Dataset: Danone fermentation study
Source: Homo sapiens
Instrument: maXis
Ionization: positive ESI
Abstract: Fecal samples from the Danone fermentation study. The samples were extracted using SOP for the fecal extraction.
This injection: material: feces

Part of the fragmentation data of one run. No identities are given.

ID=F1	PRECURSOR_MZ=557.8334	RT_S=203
Peak m/z & RA \\
89.0566 & 594 \\
117.0887 & 333 \\
133.0842 & 999 \\
166.0877 & 933 \\
177.1122 & 483 \\
197.0191 & 352 \\
199.1248 & 287 \\
221.1316 & 287 \\
230.1559 & 307 \\
232.1276 & 392 \\
233.0731 & 300 \\
259.0771 & 300 \\
265.1653 & 294 \\
277.0977 & 437 \\
349.1878 & 418 \\
549.3187 & 999 \\
549.8127 & 587 \\
555.1902 & 294 \\

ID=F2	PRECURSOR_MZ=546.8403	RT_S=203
Peak m/z & RA \\
87.0436 & 24 \\
89.0583 & 119 \\
90.0626 & 27 \\
124.0799 & 52 \\
144.0760 & 24 \\
166.0881 & 44 \\
188.1003 & 62 \\
210.1177 & 21 \\
221.1402 & 22 \\
233.0789 & 106 \\
233.1132 & 31 \\
243.1574 & 24 \\
316.2251 & 22 \\
337.1050 & 999 \\
338.1061 & 151 \\
339.1026 & 40 \\
451.1502 & 22 \\
545.2813 & 22 \\

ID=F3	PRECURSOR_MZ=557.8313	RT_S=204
Peak m/z & RA \\
89.0585 & 640 \\
133.0851 & 999 \\
144.0751 & 413 \\
146.0890 & 186 \\
149.0511 & 202 \\
166.0891 & 371 \\
177.1165 & 194 \\
232.1273 & 260 \\
259.0880 & 305 \\
337.0996 & 367 \\
401.2473 & 239 \\
433.1604 & 210 \\
546.8432 & 198 \\
547.3156 & 231 \\
549.3223 & 719 \\
549.8255 & 677 \\
556.2837 & 231 \\
557.8295 & 351 \\

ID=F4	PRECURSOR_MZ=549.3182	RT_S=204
Peak m/z & RA \\
89.0584 & 113 \\
133.0856 & 46 \\
188.1012 & 44 \\
210.1142 & 27 \\
232.1265 & 31 \\
233.0780 & 101 \\
233.1190 & 31 \\
234.0806 & 24 \\
243.1138 & 23 \\
247.0837 & 23 \\
254.1410 & 23 \\
276.1544 & 25 \\
337.1035 & 999 \\
338.1065 & 193 \\
339.1101 & 23 \\
340.1133 & 22 \\
526.9871 & 29 \\
547.3442 & 23 \\

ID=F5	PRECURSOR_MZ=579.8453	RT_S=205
Peak m/z & RA \\
89.0578 & 748 \\
133.0845 & 703 \\
144.0762 & 266 \\
177.1129 & 307 \\
232.1317 & 232 \\
254.1433 & 284 \\
267.1529 & 337 \\
276.1603 & 288 \\
337.1023 & 528 \\
338.1077 & 191 \\
444.5369 & 206 \\
568.8461 & 195 \\
569.3486 & 378 \\
571.3316 & 864 \\
571.8380 & 333 \\
577.8398 & 236 \\
578.3040 & 213 \\
579.8465 & 999 \\

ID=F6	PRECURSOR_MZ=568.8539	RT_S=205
Peak m/z & RA \\
89.0575 & 739 \\
133.0867 & 999 \\
177.1143 & 485 \\
184.0714 & 179 \\
210.1129 & 555 \\
221.1372 & 308 \\
243.1535 & 292 \\
254.1428 & 233 \\
261.0998 & 118 \\
261.1245 & 139 \\
265.1641 & 209 \\
347.0211 & 123 \\
349.1868 & 123 \\
437.2446 & 129 \\
560.3406 & 187 \\
560.8503 & 179 \\
566.3286 & 161 \\
567.2922 & 295 \\

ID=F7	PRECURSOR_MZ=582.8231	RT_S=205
Peak m/z & RA \\
87.0409 & 151 \\
89.0580 & 181 \\
133.0849 & 310 \\
144.0783 & 181 \\
177.1121 & 181 \\
188.1181 & 103 \\
197.0107 & 111 \\
233.0624 & 109 \\
267.1541 & 292 \\
276.1512 & 125 \\
283.1792 & 117 \\
284.3106 & 115 \\
337.1167 & 153 \\
571.3397 & 282 \\
571.8271 & 185 \\
579.8476 & 707 \\
580.3273 & 207 \\
582.8264 & 999 \\

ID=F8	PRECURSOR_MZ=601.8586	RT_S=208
Peak m/z & RA \\
89.0586 & 286 \\
133.0842 & 804 \\
151.0831 & 164 \\
177.1090 & 233 \\
178.1185 & 187 \\
254.1411 & 153 \\
276.1589 & 217 \\
289.1071 & 953 \\
290.1116 & 210 \\
331.1709 & 179 \\
337.1011 & 221 \\
365.1394 & 282 \\
407.0541 & 217 \\
556.2831 & 168 \\
585.5151 & 172 \\
593.3491 & 370 \\
600.2021 & 160 \\
601.8577 & 999 \\

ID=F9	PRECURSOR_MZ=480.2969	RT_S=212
Peak m/z & RA \\
109.1057 & 113 \\
126.0896 & 131 \\
150.0564 & 87 \\
176.1208 & 525 \\
178.0620 & 90 \\
180.1005 & 817 \\
181.1041 & 195 \\
182.1080 & 85 \\
188.1195 & 999 \\
195.1126 & 92 \\
259.0824 & 118 \\
284.1431 & 82 \\
287.1446 & 90 \\
305.1875 & 179 \\
337.1161 & 92 \\
365.1583 & 100 \\
477.2982 & 85 \\
478.2780 & 108 \\

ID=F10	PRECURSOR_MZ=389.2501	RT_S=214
Peak m/z & RA \\
93.0682 & 44 \\
107.9607 & 28 \\
147.0388 & 28 \\
167.0703 & 35 \\
231.0799 & 34 \\
251.1189 & 32 \\
277.1065 & 32 \\
282.0712 & 30 \\
291.0987 & 36 \\
325.1551 & 32 \\
327.1853 & 30 \\
332.9726 & 30 \\
337.1095 & 56 \\
369.1386 & 55 \\
387.1973 & 37 \\
387.2280 & 39 \\
387.2691 & 29 \\
389.2497 & 999 \\

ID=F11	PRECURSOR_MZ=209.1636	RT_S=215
Peak m/z & RA \\
86.0955 & 100 \\
95.0483 & 169 \\
105.0309 & 291 \\
108.0791 & 67 \\
123.0841 & 62 \\
123.1189 & 85 \\
124.0874 & 77 \\
134.9923 & 82 \\
149.0569 & 999 \\
153.0889 & 92 \\
173.1307 & 85 \\
175.0980 & 167 \\
188.0794 & 67 \\
191.1052 & 62 \\
191.1379 & 212 \\
193.1255 & 90 \\
199.0703 & 125 \\
209.1610 & 583 \\

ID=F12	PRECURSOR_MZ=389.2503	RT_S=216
Peak m/z & RA \\
105.0334 & 55 \\
121.0701 & 31 \\
137.0931 & 36 \\
143.1082 & 38 \\
149.0214 & 41 \\
151.0459 & 32 \\
232.1045 & 35 \\
268.0648 & 31 \\
269.1419 & 37 \\
317.0525 & 32 \\
328.1323 & 31 \\
329.0524 & 35 \\
353.2388 & 36 \\
371.0830 & 34 \\
371.2534 & 34 \\
373.1383 & 41 \\
387.2407 & 97 \\
389.2501 & 999 \\

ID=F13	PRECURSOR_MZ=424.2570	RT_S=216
Peak m/z & RA \\
99.0428 & 102 \\
136.9301 & 64 \\
137.0238 & 80 \\
218.1175 & 165 \\
219.1118 & 72 \\
226.1484 & 119 \\
251.9303 & 68 \\
254.1089 & 80 \\
298.1707 & 74 \\
299.1730 & 360 \\
323.1858 & 66 \\
343.1128 & 72 \\
364.7004 & 70 \\
377.2332 & 72 \\
381.3000 & 80 \\
422.1887 & 100 \\
422.2427 & 86 \\
424.2606 & 999 \\

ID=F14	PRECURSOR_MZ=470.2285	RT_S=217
Peak m/z & RA \\
166.0911 & 64 \\
177.1080 & 33 \\
180.1003 & 46 \\
188.1010 & 39 \\
214.1035 & 39 \\
221.1306 & 36 \\
239.1124 & 33 \\
247.0985 & 48 \\
261.1104 & 36 \\
285.1223 & 62 \\
299.1425 & 41 \\
317.1473 & 51 \\
345.1423 & 999 \\
346.1156 & 44 \\
346.1478 & 219 \\
467.2553 & 42 \\
468.3053 & 41 \\
470.2263 & 361 \\

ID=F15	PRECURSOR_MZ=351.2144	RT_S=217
Peak m/z & RA \\
105.0346 & 23 \\
149.0591 & 24 \\
163.0716 & 30 \\
183.0523 & 24 \\
184.1034 & 21 \\
193.0840 & 25 \\
210.1321 & 25 \\
263.1251 & 23 \\
299.1678 & 24 \\
306.2111 & 22 \\
314.1187 & 39 \\
327.0552 & 33 \\
333.2076 & 37 \\
335.1869 & 31 \\
335.8615 & 23 \\
349.1624 & 165 \\
349.1959 & 196 \\
351.2146 & 999 \\

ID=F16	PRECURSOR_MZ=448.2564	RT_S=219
Peak m/z & RA \\
139.0728 & 78 \\
151.0762 & 76 \\
193.1133 & 83 \\
210.0221 & 70 \\
237.1201 & 70 \\
249.1396 & 87 \\
296.1014 & 76 \\
323.1780 & 448 \\
324.1815 & 123 \\
349.6853 & 85 \\
427.1789 & 69 \\
430.2641 & 78 \\
430.3311 & 999 \\
431.3269 & 312 \\
445.1357 & 72 \\
446.2399 & 87 \\
446.3071 & 117 \\
448.2572 & 860 \\

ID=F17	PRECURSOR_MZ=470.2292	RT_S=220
Peak m/z & RA \\
117.0938 & 46 \\
126.0890 & 42 \\
162.0919 & 53 \\
162.1238 & 44 \\
176.1084 & 48 \\
179.0010 & 47 \\
180.1003 & 118 \\
184.1320 & 45 \\
211.0916 & 44 \\
227.1181 & 43 \\
231.0769 & 50 \\
255.1174 & 40 \\
266.1180 & 44 \\
305.1927 & 40 \\
345.1449 & 999 \\
346.1510 & 191 \\
409.2056 & 42 \\
470.2273 & 321 \\

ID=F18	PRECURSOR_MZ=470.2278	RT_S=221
Peak m/z & RA \\
151.0407 & 31 \\
177.1283 & 32 \\
180.0995 & 107 \\
208.0791 & 31 \\
209.1601 & 32 \\
229.9574 & 32 \\
233.0738 & 45 \\
261.1080 & 63 \\
285.1221 & 68 \\
293.1857 & 31 \\
303.1724 & 32 \\
305.1852 & 44 \\
317.1470 & 45 \\
345.1432 & 999 \\
346.1448 & 287 \\
416.1011 & 31 \\
467.2487 & 54 \\
470.2264 & 446 \\

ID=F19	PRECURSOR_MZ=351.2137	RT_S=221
Peak m/z & RA \\
126.0890 & 10 \\
133.0623 & 19 \\
148.1141 & 11 \\
151.0686 & 12 \\
170.1005 & 10 \\
180.1014 & 13 \\
204.1390 & 12 \\
209.0919 & 11 \\
211.0944 & 11 \\
234.1839 & 10 \\
289.1794 & 17 \\
294.8846 & 12 \\
296.0563 & 11 \\
299.1850 & 11 \\
305.1026 & 16 \\
349.1631 & 53 \\
349.1983 & 40 \\
351.2128 & 999 \\

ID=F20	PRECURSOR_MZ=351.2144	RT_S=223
Peak m/z & RA \\
101.0562 & 30 \\
149.0479 & 25 \\
191.1516 & 24 \\
192.0274 & 23 \\
208.1048 & 25 \\
209.0739 & 32 \\
231.1508 & 33 \\
233.0747 & 23 \\
243.2961 & 30 \\
251.1198 & 32 \\
267.0620 & 24 \\
291.1357 & 30 \\
317.1754 & 24 \\
331.2125 & 26 \\
333.1948 & 23 \\
349.1677 & 62 \\
349.1999 & 81 \\
351.2153 & 999 \\

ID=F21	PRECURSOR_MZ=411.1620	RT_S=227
Peak m/z & RA \\
86.0927 & 97 \\
104.0699 & 107 \\
124.0757 & 105 \\
130.9964 & 102 \\
131.0832 & 236 \\
141.0833 & 126 \\
175.1095 & 126 \\
221.1107 & 99 \\
265.1174 & 86 \\
271.0855 & 89 \\
277.2143 & 86 \\
287.0053 & 107 \\
288.1021 & 99 \\
291.1104 & 126 \\
293.1787 & 118 \\
351.1452 & 169 \\
409.2566 & 185 \\
411.1640 & 999 \\

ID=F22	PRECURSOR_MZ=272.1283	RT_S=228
Peak m/z & RA \\
82.0635 & 489 \\
109.0997 & 616 \\
115.0757 & 595 \\
121.0381 & 468 \\
125.9917 & 638 \\
143.1073 & 595 \\
187.0424 & 489 \\
192.9100 & 553 \\
198.0930 & 936 \\
199.0987 & 510 \\
211.1384 & 532 \\
212.1075 & 999 \\
215.0126 & 532 \\
224.0174 & 553 \\
225.0960 & 574 \\
234.0996 & 787 \\
253.9603 & 680 \\
267.0535 & 893 \\

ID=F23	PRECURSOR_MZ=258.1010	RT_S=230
Peak m/z & RA \\
85.0812 & 227 \\
95.0837 & 179 \\
106.0383 & 349 \\
123.0438 & 179 \\
125.0083 & 268 \\
163.0713 & 999 \\
164.0764 & 276 \\
187.0311 & 203 \\
191.0148 & 219 \\
196.9783 & 195 \\
197.0076 & 195 \\
215.0225 & 625 \\
225.1207 & 227 \\
240.1398 & 430 \\
245.1046 & 244 \\
256.1721 & 219 \\
256.2608 & 244 \\
258.0991 & 991 \\

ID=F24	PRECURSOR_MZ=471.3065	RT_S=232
Peak m/z & RA \\
133.1019 & 37 \\
158.0893 & 30 \\
163.0710 & 36 \\
184.1654 & 46 \\
197.0110 & 89 \\
233.0769 & 368 \\
234.0907 & 37 \\
254.0712 & 31 \\
261.1084 & 999 \\
262.1099 & 198 \\
289.1517 & 40 \\
301.1482 & 49 \\
303.2140 & 32 \\
324.2149 & 36 \\
331.1830 & 58 \\
469.2090 & 33 \\
469.2767 & 69 \\
471.3058 & 90 \\

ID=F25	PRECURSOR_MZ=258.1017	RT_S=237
Peak m/z & RA \\
105.0317 & 330 \\
117.0907 & 65 \\
157.0540 & 67 \\
160.9894 & 260 \\
163.0737 & 226 \\
164.0757 & 233 \\
177.0632 & 55 \\
179.0001 & 347 \\
186.0803 & 83 \\
191.0578 & 102 \\
197.0124 & 563 \\
197.0810 & 318 \\
206.0900 & 158 \\
209.0642 & 106 \\
215.0221 & 866 \\
216.0259 & 75 \\
233.0312 & 53 \\
258.0996 & 999 \\

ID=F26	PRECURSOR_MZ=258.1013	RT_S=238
Peak m/z & RA \\
105.0321 & 226 \\
106.0371 & 57 \\
117.0892 & 58 \\
133.0198 & 32 \\
154.0744 & 39 \\
160.9911 & 89 \\
163.0749 & 216 \\
164.0764 & 105 \\
179.0012 & 291 \\
191.0576 & 48 \\
197.0115 & 446 \\
197.0826 & 240 \\
198.0148 & 49 \\
206.0883 & 148 \\
209.0681 & 71 \\
215.0214 & 507 \\
216.0285 & 43 \\
258.1017 & 999 \\

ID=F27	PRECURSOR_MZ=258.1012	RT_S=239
Peak m/z & RA \\
105.0320 & 361 \\
106.0369 & 52 \\
117.0901 & 58 \\
145.0723 & 48 \\
160.9896 & 140 \\
163.0744 & 276 \\
164.0761 & 199 \\
173.0472 & 57 \\
179.0009 & 374 \\
191.0585 & 105 \\
197.0116 & 464 \\
197.0832 & 321 \\
198.0178 & 47 \\
206.0871 & 179 \\
209.0672 & 133 \\
215.0212 & 831 \\
216.0237 & 53 \\
258.1008 & 999 \\

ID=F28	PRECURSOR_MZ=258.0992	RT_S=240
Peak m/z & RA \\
105.0314 & 257 \\
112.9912 & 60 \\
123.0410 & 60 \\
145.0698 & 164 \\
157.0556 & 65 \\
160.9917 & 167 \\
163.0759 & 237 \\
164.0783 & 169 \\
179.0022 & 202 \\
191.0623 & 69 \\
197.0118 & 350 \\
197.0838 & 166 \\
206.0886 & 185 \\
209.0662 & 73 \\
215.0204 & 334 \\
239.1306 & 58 \\
240.1280 & 137 \\
258.1001 & 999 \\

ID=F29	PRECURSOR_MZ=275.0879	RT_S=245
Peak m/z & RA \\
95.0463 & 85 \\
105.0361 & 173 \\
107.0739 & 78 \\
157.0071 & 81 \\
159.0809 & 78 \\
159.1145 & 129 \\
188.1089 & 95 \\
197.0104 & 88 \\
204.0996 & 75 \\
209.0783 & 85 \\
229.9956 & 81 \\
233.0979 & 102 \\
244.0015 & 95 \\
253.1519 & 102 \\
254.9621 & 91 \\
273.1360 & 180 \\
273.1875 & 71 \\
275.0858 & 999 \\

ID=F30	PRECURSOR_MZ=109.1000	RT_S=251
Peak m/z & RA \\
79.0530 & 43 \\
87.0046 & 122 \\
90.8986 & 52 \\
105.0390 & 31 \\
109.0998 & 999 \\

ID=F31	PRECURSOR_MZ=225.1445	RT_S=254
Peak m/z & RA \\
121.0275 & 92 \\
137.0925 & 181 \\
142.1226 & 92 \\
147.1090 & 83 \\
149.0943 & 92 \\
165.0802 & 75 \\
169.1202 & 98 \\
176.0197 & 95 \\
191.1499 & 95 \\
197.0744 & 77 \\
201.2522 & 103 \\
203.1014 & 77 \\
205.0697 & 77 \\
207.1406 & 80 \\
209.1341 & 86 \\
209.1524 & 86 \\
215.0221 & 126 \\
225.1474 & 999 \\

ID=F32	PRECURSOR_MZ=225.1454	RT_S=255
Peak m/z & RA \\
74.9123 & 79 \\
83.0829 & 66 \\
95.0829 & 114 \\
105.0314 & 124 \\
125.0966 & 77 \\
136.9324 & 90 \\
150.9753 & 77 \\
151.9336 & 122 \\
159.9824 & 74 \\
184.9839 & 130 \\
190.9578 & 82 \\
198.1393 & 100 \\
203.0915 & 135 \\
204.1112 & 87 \\
206.1199 & 95 \\
211.0675 & 69 \\
215.1226 & 69 \\
225.1461 & 999 \\

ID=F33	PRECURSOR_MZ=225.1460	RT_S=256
Peak m/z & RA \\
75.0453 & 67 \\
84.0506 & 59 \\
87.0395 & 62 \\
99.0786 & 67 \\
115.0052 & 73 \\
121.1010 & 78 \\
133.0970 & 78 \\
146.0578 & 86 \\
151.1215 & 89 \\
155.1066 & 65 \\
159.9681 & 59 \\
162.0950 & 73 \\
164.0555 & 70 \\
166.9823 & 67 \\
171.1035 & 73 \\
184.0983 & 165 \\
203.1067 & 67 \\
225.1475 & 999 \\

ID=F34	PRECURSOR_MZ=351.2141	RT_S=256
Peak m/z & RA \\
80.0206 & 58 \\
109.1009 & 56 \\
111.0404 & 54 \\
165.0882 & 56 \\
243.1160 & 75 \\
251.1216 & 62 \\
257.0755 & 99 \\
258.1098 & 69 \\
263.0718 & 67 \\
271.1766 & 60 \\
272.1161 & 69 \\
292.1372 & 66 \\
303.2104 & 64 \\
324.1692 & 66 \\
335.2167 & 58 \\
349.1165 & 58 \\
349.2003 & 120 \\
351.2122 & 999 \\

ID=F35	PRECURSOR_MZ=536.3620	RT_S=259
Peak m/z & RA \\
105.0687 & 76 \\
167.1049 & 99 \\
175.0689 & 65 \\
180.0999 & 405 \\
181.1045 & 150 \\
232.1796 & 680 \\
233.1773 & 112 \\
244.1835 & 999 \\
245.1852 & 99 \\
297.1218 & 63 \\
303.1689 & 108 \\
305.1768 & 103 \\
337.1005 & 140 \\
448.2809 & 103 \\
478.2646 & 70 \\
533.2779 & 74 \\
534.2914 & 127 \\
534.4278 & 66 \\

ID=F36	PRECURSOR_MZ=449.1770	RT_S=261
Peak m/z & RA \\
139.0531 & 69 \\
142.0777 & 81 \\
145.0639 & 71 \\
193.1369 & 73 \\
211.1331 & 69 \\
253.1895 & 71 \\
257.0584 & 116 \\
259.0571 & 71 \\
317.0332 & 73 \\
333.0540 & 77 \\
339.9695 & 69 \\
342.1537 & 69 \\
385.1818 & 98 \\
423.7365 & 73 \\
446.2470 & 79 \\
447.2526 & 79 \\
447.2926 & 272 \\
449.1808 & 999 \\

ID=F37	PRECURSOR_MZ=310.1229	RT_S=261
Peak m/z & RA \\
100.0206 & 514 \\
116.0145 & 462 \\
117.0169 & 35 \\
118.0306 & 338 \\
120.0279 & 33 \\
166.9560 & 999 \\
167.9564 & 38 \\
168.9563 & 78 \\
184.9656 & 104 \\
195.1136 & 44 \\
197.9963 & 141 \\
223.0177 & 259 \\
225.0218 & 52 \\
254.0606 & 225 \\
279.0781 & 81 \\
293.2096 & 69 \\
308.1844 & 66 \\
310.1217 & 274 \\

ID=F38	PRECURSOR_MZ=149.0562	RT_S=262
Peak m/z & RA \\
95.0500 & 16 \\
105.0316 & 320 \\
106.0352 & 11 \\
107.0797 & 13 \\
149.0585 & 999 \\

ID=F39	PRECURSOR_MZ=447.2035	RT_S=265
Peak m/z & RA \\
121.0644 & 999 \\
133.0622 & 829 \\
135.0707 & 556 \\
163.1093 & 659 \\
229.0657 & 511 \\
231.1027 & 454 \\
233.0846 & 659 \\
262.1365 & 500 \\
297.1280 & 534 \\
305.1449 & 545 \\
314.1525 & 500 \\
333.1017 & 534 \\
342.0823 & 534 \\
385.1416 & 454 \\
407.0674 & 420 \\
429.2357 & 397 \\
445.2128 & 545 \\
445.2514 & 920 \\

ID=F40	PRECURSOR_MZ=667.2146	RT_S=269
Peak m/z & RA \\
166.0896 & 20 \\
337.1040 & 416 \\
338.1085 & 85 \\
353.0991 & 999 \\
354.1013 & 206 \\
355.1041 & 32 \\

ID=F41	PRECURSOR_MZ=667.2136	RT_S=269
Peak m/z & RA \\
86.0931 & 35 \\
97.0639 & 29 \\
209.0661 & 30 \\
235.0990 & 30 \\
237.1430 & 29 \\
337.0508 & 61 \\
337.1047 & 439 \\
338.1103 & 177 \\
353.0988 & 999 \\
354.1008 & 216 \\
355.0978 & 37 \\
355.2702 & 30 \\
365.0724 & 34 \\
419.2445 & 35 \\
467.2708 & 30 \\
530.0148 & 29 \\
533.7338 & 46 \\
662.7396 & 39 \\

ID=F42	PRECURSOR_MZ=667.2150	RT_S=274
Peak m/z & RA \\
97.0627 & 41 \\
154.0749 & 34 \\
169.1062 & 36 \\
185.1212 & 42 \\
232.0046 & 34 \\
295.0900 & 31 \\
303.1677 & 45 \\
335.2120 & 37 \\
336.1907 & 38 \\
336.2241 & 33 \\
337.1043 & 999 \\
338.1078 & 204 \\
339.1062 & 34 \\
353.0996 & 719 \\
354.0984 & 181 \\
549.2321 & 38 \\
609.2522 & 121 \\
610.2507 & 65 \\

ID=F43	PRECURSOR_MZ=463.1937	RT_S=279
Peak m/z & RA \\
137.0839 & 27 \\
150.0756 & 26 \\
213.1277 & 29 \\
251.1413 & 31 \\
266.1706 & 26 \\
290.1132 & 29 \\
290.2184 & 31 \\
300.8989 & 37 \\
342.0923 & 46 \\
347.1161 & 119 \\
389.1961 & 27 \\
401.1653 & 29 \\
410.2187 & 27 \\
421.0305 & 31 \\
429.2216 & 48 \\
461.2608 & 30 \\
461.3418 & 31 \\
463.1943 & 999 \\

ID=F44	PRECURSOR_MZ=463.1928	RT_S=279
Peak m/z & RA \\
160.1216 & 28 \\
163.1097 & 35 \\
211.1011 & 34 \\
219.1718 & 100 \\
233.0787 & 53 \\
237.1514 & 29 \\
267.0544 & 41 \\
337.6989 & 31 \\
347.1053 & 104 \\
348.1188 & 27 \\
349.1125 & 33 \\
357.2211 & 30 \\
362.2677 & 54 \\
383.7471 & 30 \\
461.1957 & 31 \\
461.2633 & 49 \\
461.3250 & 30 \\
463.1920 & 999 \\

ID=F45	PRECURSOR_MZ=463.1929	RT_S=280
Peak m/z & RA \\
121.0659 & 23 \\
123.1180 & 26 \\
155.1147 & 23 \\
163.0724 & 32 \\
219.1694 & 30 \\
233.0726 & 32 \\
243.0864 & 34 \\
269.1495 & 23 \\
301.8249 & 24 \\
342.1621 & 27 \\
347.1111 & 115 \\
362.2626 & 38 \\
425.2122 & 22 \\
443.2682 & 33 \\
443.3053 & 24 \\
461.2191 & 48 \\
461.2756 & 40 \\
463.1937 & 999 \\

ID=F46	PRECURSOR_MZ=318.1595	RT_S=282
Peak m/z & RA \\
81.0664 & 65 \\
105.0316 & 182 \\
128.0223 & 69 \\
145.0666 & 67 \\
149.0596 & 587 \\
150.0625 & 513 \\
155.1461 & 65 \\
177.0412 & 77 \\
180.1000 & 999 \\
206.0470 & 105 \\
207.2263 & 79 \\
211.1622 & 74 \\
224.0567 & 177 \\
237.0804 & 74 \\
242.0679 & 235 \\
258.1181 & 69 \\
303.2266 & 122 \\
316.2816 & 108 \\

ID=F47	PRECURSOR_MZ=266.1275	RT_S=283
Peak m/z & RA \\
89.0187 & 578 \\
113.0260 & 180 \\
121.8829 & 203 \\
140.0054 & 613 \\
145.0932 & 183 \\
154.0031 & 531 \\
163.0073 & 640 \\
172.9781 & 195 \\
182.0332 & 901 \\
183.0327 & 441 \\
191.0380 & 999 \\
208.9954 & 199 \\
210.0633 & 562 \\
219.0218 & 191 \\
219.0571 & 578 \\
237.0671 & 464 \\
238.1011 & 379 \\
247.0936 & 410 \\

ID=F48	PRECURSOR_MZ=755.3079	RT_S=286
Peak m/z & RA \\
165.1181 & 38 \\
195.1135 & 37 \\
253.1561 & 41 \\
254.1605 & 76 \\
313.1827 & 37 \\
365.1360 & 64 \\
395.1806 & 41 \\
456.2235 & 41 \\
517.2364 & 35 \\
551.7667 & 36 \\
575.2466 & 64 \\
635.2691 & 86 \\
636.2722 & 45 \\
695.2875 & 126 \\
696.2852 & 44 \\
752.4916 & 42 \\
753.4159 & 41 \\
755.3121 & 999 \\

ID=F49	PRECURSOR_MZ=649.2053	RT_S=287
Peak m/z & RA \\
149.0587 & 41 \\
335.0854 & 159 \\
337.1042 & 999 \\
338.1061 & 187 \\

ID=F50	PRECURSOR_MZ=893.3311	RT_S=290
Peak m/z & RA \\
81.0304 & 110 \\
137.0588 & 316 \\
145.0289 & 155 \\
149.0595 & 162 \\
171.0979 & 90 \\
177.0539 & 999 \\
178.0569 & 115 \\
186.1346 & 97 \\
197.1208 & 97 \\
201.0659 & 107 \\
237.1405 & 90 \\
298.0632 & 100 \\
307.1313 & 115 \\
424.1400 & 127 \\
527.6560 & 90 \\
537.3203 & 107 \\
557.2092 & 92 \\
581.3312 & 92 \\

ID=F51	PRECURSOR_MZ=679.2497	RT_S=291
Peak m/z & RA \\
163.0741 & 22 \\
165.1366 & 29 \\
196.0478 & 23 \\
292.1967 & 22 \\
293.2420 & 25 \\
307.2010 & 32 \\
311.2303 & 21 \\
337.1052 & 455 \\
337.1931 & 23 \\
338.1100 & 80 \\
363.2027 & 25 \\
365.0858 & 31 \\
365.1352 & 999 \\
366.1391 & 136 \\
367.1483 & 46 \\
392.4030 & 23 \\
458.4753 & 27 \\
661.3931 & 24 \\

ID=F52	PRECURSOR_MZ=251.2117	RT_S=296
Peak m/z & RA \\
114.0896 & 91 \\
122.0988 & 38 \\
145.0500 & 45 \\
146.0994 & 32 \\
150.1307 & 30 \\
151.1404 & 35 \\
153.0902 & 35 \\
176.1407 & 40 \\
192.1700 & 150 \\
193.1810 & 32 \\
215.0157 & 37 \\
227.0359 & 37 \\
227.0721 & 67 \\
234.1603 & 52 \\
246.9608 & 35 \\
251.2117 & 999 \\

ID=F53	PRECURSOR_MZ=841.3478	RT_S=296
Peak m/z & RA \\
157.0980 & 46 \\
194.1022 & 56 \\
339.1952 & 95 \\
379.0038 & 57 \\
451.0463 & 48 \\
453.1744 & 51 \\
469.0602 & 72 \\
481.2102 & 64 \\
545.2814 & 46 \\
661.2914 & 101 \\
666.4473 & 51 \\
721.2928 & 89 \\
722.3079 & 53 \\
743.3472 & 61 \\
781.3182 & 240 \\
782.3328 & 113 \\
783.3351 & 76 \\
841.3510 & 999 \\

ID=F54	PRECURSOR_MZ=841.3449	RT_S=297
Peak m/z & RA \\
119.0875 & 55 \\
129.0683 & 58 \\
135.1239 & 49 \\
143.0867 & 54 \\
153.0688 & 48 \\
165.0679 & 84 \\
339.1933 & 129 \\
413.2666 & 72 \\
469.0596 & 49 \\
541.2441 & 69 \\
601.2570 & 78 \\
679.4221 & 56 \\
721.3126 & 81 \\
722.3093 & 56 \\
781.3245 & 298 \\
782.3218 & 138 \\
783.3384 & 77 \\
841.3528 & 999 \\

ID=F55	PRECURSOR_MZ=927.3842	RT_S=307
Peak m/z & RA \\
167.0827 & 52 \\
247.9305 & 43 \\
305.1860 & 59 \\
365.2075 & 65 \\
567.2404 & 68 \\
627.2818 & 81 \\
678.9776 & 71 \\
687.2946 & 57 \\
747.3243 & 49 \\
790.9781 & 52 \\
807.3425 & 57 \\
867.3666 & 146 \\
868.3712 & 141 \\
923.0082 & 398 \\
924.0196 & 170 \\
925.0066 & 44 \\
925.5187 & 42 \\
927.3818 & 999 \\

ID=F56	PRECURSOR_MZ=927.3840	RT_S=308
Peak m/z & RA \\
155.0825 & 58 \\
195.1141 & 50 \\
247.9321 & 47 \\
305.1935 & 61 \\
365.2101 & 54 \\
507.2341 & 73 \\
627.2726 & 81 \\
687.2927 & 45 \\
747.3311 & 63 \\
748.3229 & 56 \\
807.3361 & 90 \\
867.3542 & 216 \\
868.3612 & 50 \\
869.3793 & 53 \\
922.9130 & 50 \\
923.0132 & 570 \\
924.0124 & 175 \\
927.3851 & 999 \\

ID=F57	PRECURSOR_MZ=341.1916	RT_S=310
Peak m/z & RA \\
105.0329 & 266 \\
109.1050 & 42 \\
162.1159 & 55 \\
163.0745 & 999 \\
164.0822 & 154 \\
186.8325 & 57 \\
195.1399 & 53 \\
255.1100 & 52 \\
259.1851 & 62 \\
282.0902 & 68 \\
296.2249 & 47 \\
301.1327 & 43 \\
303.0985 & 72 \\
318.8993 & 53 \\
338.1537 & 43 \\
338.9646 & 48 \\
339.1072 & 135 \\
341.1901 & 742 \\

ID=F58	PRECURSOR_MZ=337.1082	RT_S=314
Peak m/z & RA \\
149.1261 & 7 \\
202.1025 & 5 \\
211.1521 & 7 \\
241.2121 & 8 \\
244.0341 & 9 \\
245.1512 & 6 \\
300.3008 & 9 \\
319.3079 & 6 \\
335.2203 & 160 \\
337.1041 & 999 \\

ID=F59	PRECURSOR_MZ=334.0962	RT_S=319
Peak m/z & RA \\
105.0323 & 116 \\
149.0588 & 999 \\
150.0625 & 127 \\
197.0123 & 29 \\
215.0221 & 34 \\
334.0967 & 249 \\

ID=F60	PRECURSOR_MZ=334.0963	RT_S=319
Peak m/z & RA \\
105.0322 & 133 \\
149.0589 & 999 \\
150.0629 & 146 \\
179.0013 & 21 \\
197.0115 & 32 \\
215.0217 & 30 \\
334.0967 & 257 \\

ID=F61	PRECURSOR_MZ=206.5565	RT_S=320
Peak m/z & RA \\
77.0383 & 52 \\
78.0429 & 35 \\
95.0342 & 26 \\
95.0503 & 44 \\
105.0320 & 999 \\
106.0336 & 29 \\
109.0627 & 29 \\
151.0677 & 24 \\
151.9862 & 35 \\
160.9906 & 110 \\
165.1129 & 87 \\
166.0990 & 33 \\
178.9991 & 105 \\
195.0122 & 26 \\
195.0504 & 178 \\
195.1488 & 30 \\
197.0108 & 211 \\
204.0546 & 150 \\

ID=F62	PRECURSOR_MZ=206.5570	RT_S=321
Peak m/z & RA \\
95.0474 & 159 \\
104.9414 & 114 \\
105.0328 & 999 \\
106.0349 & 220 \\
148.0802 & 88 \\
148.9867 & 66 \\
150.9855 & 61 \\
160.9881 & 66 \\
165.0918 & 64 \\
165.1143 & 284 \\
166.0911 & 58 \\
168.0966 & 72 \\
178.9990 & 112 \\
186.0942 & 101 \\
195.0489 & 430 \\
196.1214 & 90 \\
197.0118 & 526 \\
204.0542 & 388 \\

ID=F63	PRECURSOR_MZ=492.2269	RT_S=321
Peak m/z & RA \\
105.0321 & 93 \\
149.0589 & 206 \\
160.9908 & 27 \\
179.0011 & 41 \\
197.0116 & 69 \\
215.0214 & 31 \\
285.0619 & 30 \\
334.0958 & 999 \\
335.0978 & 77 \\
336.0945 & 25 \\
371.0810 & 40 \\
389.0918 & 39 \\
475.1043 & 77 \\
476.1066 & 21 \\

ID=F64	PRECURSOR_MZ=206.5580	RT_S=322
Peak m/z & RA \\
83.0591 & 101 \\
94.0654 & 44 \\
95.0479 & 43 \\
105.0310 & 999 \\
106.0373 & 34 \\
117.0015 & 53 \\
150.9345 & 32 \\
150.9668 & 51 \\
159.1178 & 46 \\
160.9915 & 150 \\
162.9939 & 49 \\
165.1111 & 73 \\
178.9988 & 99 \\
194.9301 & 65 \\
195.0450 & 48 \\
197.0116 & 211 \\
199.0050 & 56 \\
204.0518 & 39 \\

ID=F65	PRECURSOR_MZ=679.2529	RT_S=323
Peak m/z & RA \\
337.1038 & 555 \\
338.1092 & 74 \\
365.1361 & 999 \\
366.1393 & 243 \\
367.1416 & 36 \\
677.4323 & 32 \\

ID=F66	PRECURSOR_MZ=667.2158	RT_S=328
Peak m/z & RA \\
233.0757 & 79 \\
233.1032 & 23 \\
337.1048 & 999 \\
337.2163 & 22 \\
338.1082 & 246 \\
339.1090 & 54 \\
339.2539 & 89 \\
351.2145 & 22 \\
353.0700 & 34 \\
353.1008 & 81 \\
355.2176 & 60 \\
373.2273 & 135 \\
374.2276 & 56 \\
391.2333 & 39 \\
665.3422 & 31 \\

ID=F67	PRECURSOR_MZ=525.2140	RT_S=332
Peak m/z & RA \\
97.8838 & 248 \\
123.0818 & 262 \\
149.0571 & 343 \\
149.1350 & 241 \\
179.1174 & 255 \\
209.1513 & 321 \\
223.1738 & 248 \\
242.2820 & 248 \\
261.1093 & 810 \\
262.1127 & 467 \\
290.1134 & 262 \\
305.1005 & 999 \\
323.7902 & 241 \\
338.1145 & 270 \\
369.0361 & 277 \\
403.1685 & 306 \\
409.1226 & 430 \\
487.0634 & 270 \\

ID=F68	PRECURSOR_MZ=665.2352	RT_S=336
Peak m/z & RA \\
337.1040 & 610 \\
338.1085 & 111 \\
351.1196 & 999 \\
352.1225 & 191 \\

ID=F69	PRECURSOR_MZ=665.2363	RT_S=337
Peak m/z & RA \\
335.1213 & 41 \\
337.1040 & 876 \\
338.1080 & 132 \\
351.1198 & 999 \\
352.0763 & 20 \\
352.1236 & 169 \\
353.1285 & 23 \\

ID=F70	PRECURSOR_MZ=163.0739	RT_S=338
Peak m/z & RA \\
105.0090 & 75 \\
105.0333 & 402 \\
107.1024 & 37 \\
119.0463 & 163 \\
163.0736 & 999 \\

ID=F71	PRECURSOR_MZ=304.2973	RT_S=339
Peak m/z & RA \\
89.0244 & 20 \\
91.0369 & 29 \\
91.0519 & 159 \\
121.0979 & 21 \\
134.9172 & 22 \\
147.0797 & 29 \\
147.1128 & 26 \\
180.1010 & 54 \\
193.0284 & 21 \\
196.1195 & 23 \\
212.2346 & 141 \\
235.1425 & 27 \\
245.1298 & 22 \\
283.0267 & 26 \\
294.1799 & 33 \\
296.1221 & 34 \\
302.2986 & 22 \\
304.2998 & 999 \\

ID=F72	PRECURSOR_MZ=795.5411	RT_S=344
Peak m/z & RA \\
179.0855 & 45 \\
213.9466 & 46 \\
267.1674 & 58 \\
285.0730 & 54 \\
308.1686 & 44 \\
317.2195 & 44 \\
365.1271 & 45 \\
397.2641 & 44 \\
454.2804 & 66 \\
461.2327 & 56 \\
469.1553 & 49 \\
470.1449 & 58 \\
530.0185 & 48 \\
544.3688 & 46 \\
665.2455 & 48 \\
793.3955 & 49 \\
793.4742 & 100 \\
795.5475 & 999 \\

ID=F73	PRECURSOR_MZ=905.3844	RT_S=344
Peak m/z & RA \\
107.0472 & 113 \\
167.0835 & 173 \\
168.1113 & 146 \\
235.1333 & 133 \\
275.0720 & 130 \\
291.1190 & 156 \\
327.2016 & 133 \\
348.2108 & 133 \\
357.1475 & 153 \\
496.9745 & 110 \\
563.3411 & 143 \\
593.5750 & 120 \\
665.3033 & 236 \\
693.3023 & 110 \\
772.2581 & 110 \\
826.3894 & 127 \\
903.3625 & 140 \\
905.3835 & 999 \\

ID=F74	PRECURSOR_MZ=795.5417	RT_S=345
Peak m/z & RA \\
160.0077 & 30 \\
166.0855 & 31 \\
279.1828 & 32 \\
292.2235 & 31 \\
331.2034 & 33 \\
362.1295 & 33 \\
435.1513 & 35 \\
477.2219 & 36 \\
537.4142 & 38 \\
556.7676 & 36 \\
582.2953 & 35 \\
613.4921 & 29 \\
738.8385 & 32 \\
739.3190 & 31 \\
744.7851 & 32 \\
792.5765 & 48 \\
793.4211 & 43 \\
795.5468 & 999 \\
